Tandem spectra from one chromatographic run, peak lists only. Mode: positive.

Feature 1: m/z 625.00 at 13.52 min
BEGIN PEAKS
98.9845(192)
100.0764(574)
124.0866(110)
133.0869(110)
149.0240(110)
201.0470(902)
202.0512(113)
210.1492(155)
227.2012(508)
279.0938(999)
280.0974(179)
322.2528(124)
324.2694(146)
334.2525(95)
443.3350(157)
457.3476(147)
547.4315(111)
549.4492(101)
END PEAKS

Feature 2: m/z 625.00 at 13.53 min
BEGIN PEAKS
98.9845(154)
100.0763(617)
124.0867(128)
133.0869(123)
149.0232(136)
201.0469(960)
202.0510(113)
210.1496(143)
227.2009(685)
279.0942(999)
280.0979(177)
322.2542(161)
324.2691(173)
334.2530(104)
443.3356(169)
457.3479(144)
547.4343(131)
549.4489(136)
END PEAKS

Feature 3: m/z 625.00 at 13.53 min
BEGIN PEAKS
98.9844(101)
100.0761(585)
124.0872(133)
133.0870(123)
149.0231(135)
201.0470(905)
227.2009(537)
279.0938(999)
280.0970(186)
322.2527(108)
324.2701(147)
334.2540(96)
443.3340(150)
457.3507(117)
487.3603(94)
547.4330(130)
549.4474(103)
621.4300(97)
END PEAKS

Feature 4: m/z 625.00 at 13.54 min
BEGIN PEAKS
100.0762(585)
124.0869(128)
133.0868(119)
149.0237(140)
201.0470(966)
202.0496(100)
227.2011(437)
279.0941(999)
280.0974(187)
322.2537(146)
324.2696(162)
327.2539(124)
334.2531(102)
443.3350(168)
457.3488(102)
547.4359(153)
549.4500(111)
621.4301(104)
END PEAKS

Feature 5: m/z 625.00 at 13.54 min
BEGIN PEAKS
100.0762(544)
124.0878(113)
133.0872(117)
149.0241(126)
201.0472(999)
202.0506(95)
210.1488(111)
227.2012(268)
279.0942(985)
280.0971(186)
322.2534(128)
324.2680(123)
327.2536(125)
334.2537(106)
443.3356(140)
457.3495(97)
547.4332(129)
549.4505(103)
END PEAKS

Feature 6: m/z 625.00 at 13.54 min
BEGIN PEAKS
100.0763(606)
124.0870(125)
133.0863(123)
149.0237(145)
195.1158(164)
201.0472(979)
202.0506(120)
210.1493(169)
227.2016(145)
279.0943(999)
280.0977(206)
322.2534(118)
324.2703(143)
327.2544(134)
334.2537(116)
443.3361(156)
527.3596(121)
547.4361(148)
END PEAKS

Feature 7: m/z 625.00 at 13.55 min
BEGIN PEAKS
100.0761(557)
124.0878(126)
133.0865(115)
149.0236(119)
195.1162(241)
201.0468(918)
202.0505(115)
210.1492(246)
279.0937(999)
280.0977(200)
298.3103(124)
322.2541(119)
324.2695(135)
327.2525(142)
354.3738(121)
380.3890(128)
443.3338(139)
547.4328(121)
END PEAKS

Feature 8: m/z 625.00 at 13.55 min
BEGIN PEAKS
100.0760(565)
124.0872(122)
149.0233(126)
195.1152(289)
201.0467(939)
210.1493(357)
227.2020(137)
242.2118(213)
279.0940(999)
280.0966(183)
298.3105(308)
322.2533(121)
327.2542(119)
354.3740(151)
380.3893(305)
443.3342(162)
488.4056(165)
547.4336(135)
END PEAKS

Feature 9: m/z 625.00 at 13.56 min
BEGIN PEAKS
100.0761(470)
133.0872(103)
195.1161(244)
201.0470(858)
202.0504(104)
210.1498(389)
227.2012(149)
242.2118(277)
279.0941(999)
280.0972(179)
298.3109(482)
322.2527(107)
324.2694(119)
354.3735(174)
380.3887(524)
381.3922(128)
443.3342(133)
488.4086(198)
END PEAKS

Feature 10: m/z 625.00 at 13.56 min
BEGIN PEAKS
100.0763(566)
124.0871(135)
128.0702(126)
195.1159(261)
201.0470(878)
210.1495(486)
227.2010(239)
242.2121(341)
279.0944(999)
280.0975(176)
298.3109(811)
299.3145(165)
354.3734(185)
380.3891(931)
381.3922(264)
443.3346(150)
488.4076(231)
502.4243(140)
END PEAKS

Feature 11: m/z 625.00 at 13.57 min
BEGIN PEAKS
100.0760(462)
149.0237(122)
195.1151(157)
201.0469(803)
210.1493(372)
227.2008(240)
242.2120(297)
279.0938(861)
280.0972(167)
298.3108(885)
299.3138(165)
354.3730(113)
380.3888(999)
381.3927(270)
443.3336(125)
480.4410(107)
488.4081(178)
502.4232(112)
END PEAKS

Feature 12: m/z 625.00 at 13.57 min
BEGIN PEAKS
100.0764(423)
124.0880(102)
149.0240(91)
195.1159(95)
201.0473(670)
210.1493(248)
227.2012(228)
242.2124(205)
279.0943(754)
280.0973(138)
298.3108(912)
299.3139(175)
322.2538(93)
324.2689(102)
380.3894(999)
381.3922(242)
443.3355(112)
488.4076(127)
END PEAKS

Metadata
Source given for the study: cover crops
Preparation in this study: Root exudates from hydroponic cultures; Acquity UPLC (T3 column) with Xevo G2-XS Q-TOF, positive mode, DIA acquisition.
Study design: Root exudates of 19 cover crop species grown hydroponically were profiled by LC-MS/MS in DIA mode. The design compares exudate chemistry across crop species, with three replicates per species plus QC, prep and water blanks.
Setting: hydroponic
Material: root exudate
Method: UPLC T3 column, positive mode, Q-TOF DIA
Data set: CoverCrop RootExudates LCMS/MS DIA
Repository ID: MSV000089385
